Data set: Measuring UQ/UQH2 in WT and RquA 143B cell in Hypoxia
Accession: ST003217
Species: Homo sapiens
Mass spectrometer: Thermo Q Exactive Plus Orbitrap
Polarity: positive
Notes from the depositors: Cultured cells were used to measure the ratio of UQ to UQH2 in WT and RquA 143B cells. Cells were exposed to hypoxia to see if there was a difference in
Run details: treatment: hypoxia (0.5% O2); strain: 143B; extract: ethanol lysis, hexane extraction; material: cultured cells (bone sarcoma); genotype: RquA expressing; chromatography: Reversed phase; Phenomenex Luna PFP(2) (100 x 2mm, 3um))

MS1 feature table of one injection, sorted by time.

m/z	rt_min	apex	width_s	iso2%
788.313	3.46	5.3e4	3	-
890.680	3.46	5.2e4	1	-
761.302	3.46	5.2e4	8	-
860.517	3.46	4.3e4	3	-
734.455	3.46	3.5e4	25	-
731.570	3.46	5.0e4	1	-
883.609	3.46	3.4e4	1	-
849.667	3.46	7.0e4	5	-
777.659	3.46	4.9e4	4	-
732.827	3.46	3.9e4	1	-
909.553	3.47	3.7e4	5	-
788.053	3.47	3.5e4	3	-
630.638	3.47	5.7e4	1	-
777.564	3.47	1.1e5	2	-
662.473	3.47	4.9e4	2	-
889.565	3.47	4.1e4	12	-
664.460	3.48	8.8e4	2	-
631.628	3.48	6.1e4	1	-
902.566	3.48	3.9e4	10	-
740.554	3.48	7.2e4	6	-
751.547	3.48	3.5e4	2	-
613.616	3.48	1.2e5	3	-
765.597	3.48	4.2e4	1	-
630.633	3.49	7.3e4	1	-
737.580	3.49	6.2e4	3	-
765.614	3.49	4.5e4	2	-
819.603	3.49	4.6e4	1	-
904.591	3.50	1.2e5	30	-
863.646	3.50	1.1e5	15	-
691.559	3.50	7.3e4	13	-
885.554	3.50	3.8e4	2	-
859.592	3.50	3.7e4	7	-
731.580	3.50	6.7e4	7	-
906.592	3.50	4.8e4	1	-
846.653	3.51	4.9e4	1	-
737.594	3.51	5.7e4	1	-
905.610	3.51	5.2e4	1	-
604.540	3.51	4.4e4	13	-
786.299	3.51	4.1e4	1	-
883.609	3.51	3.7e4	3	-
818.602	3.51	4.4e4	1	-
819.610	3.51	4.1e4	4	-
789.507	3.51	4.0e4	5	-
887.563	3.51	1.0e5	27	-
788.313	3.51	5.2e4	1	-
777.564	3.52	1.0e5	2	-
732.452	3.52	1.0e5	3	-
706.440	3.52	9.1e4	3	-
630.635	3.52	5.3e4	1	-
777.543	3.52	1.1e5	1	-
732.827	3.52	3.6e4	2	-
860.510	3.53	4.3e4	3	-
849.667	3.53	6.7e4	4	-
858.612	3.53	4.9e4	1	-
765.598	3.53	4.7e4	4	-
888.556	3.53	5.8e4	2	-
613.528	3.53	5.1e4	3	-
876.555	3.53	3.9e4	7	-
843.734	3.53	6.5e4	1	-
846.642	3.53	5.8e4	1	-
835.622	3.53	7.8e4	1	-
662.473	3.53	6.6e4	12	-
882.604	3.54	6.5e4	39	-
805.548	3.54	6.2e4	3	-
786.299	3.54	4.1e4	1	-
818.719	3.54	4.1e4	2	-
664.447	3.55	4.9e4	1	-
732.827	3.55	3.6e4	2	-
788.313	3.55	5.2e4	2	-
761.369	3.55	4.0e4	1	-
829.688	3.55	7.4e4	61	-
788.498	3.55	4.2e4	6	-
730.567	3.56	1.1e5	1	-
818.587	3.56	6.4e4	5	-
835.607	3.56	7.9e4	1	-
843.732	3.57	6.0e4	4	-
846.647	3.57	6.7e4	6	-
678.539	3.57	6.5e4	12	-
740.552	3.57	6.5e4	3	-
630.622	3.57	1.7e5	1	-
664.459	3.57	7.5e4	3	-
777.563	3.58	1.0e5	4	-
849.665	3.58	6.6e4	2	-
818.718	3.58	4.0e4	1	-
647.458	3.58	9.4e4	1	-
680.481	3.58	4.8e4	1	-
906.600	3.58	4.5e4	7	-
843.711	3.58	4.6e4	2	-
860.511	3.58	3.7e4	2	-
786.484	3.58	4.9e4	19	-
831.569	3.59	5.5e4	23	-
765.597	3.59	5.0e4	7	-
630.633	3.59	6.9e4	2	-
610.591	3.59	5.6e4	4	-
717.558	3.59	3.8e4	2	-
706.337	3.59	4.5e4	1	-
885.549	3.59	3.4e4	1	-
630.624	3.59	7.3e4	4	-
616.637	3.59	6.2e4	5	-
760.470	3.60	1.4e5	2	-
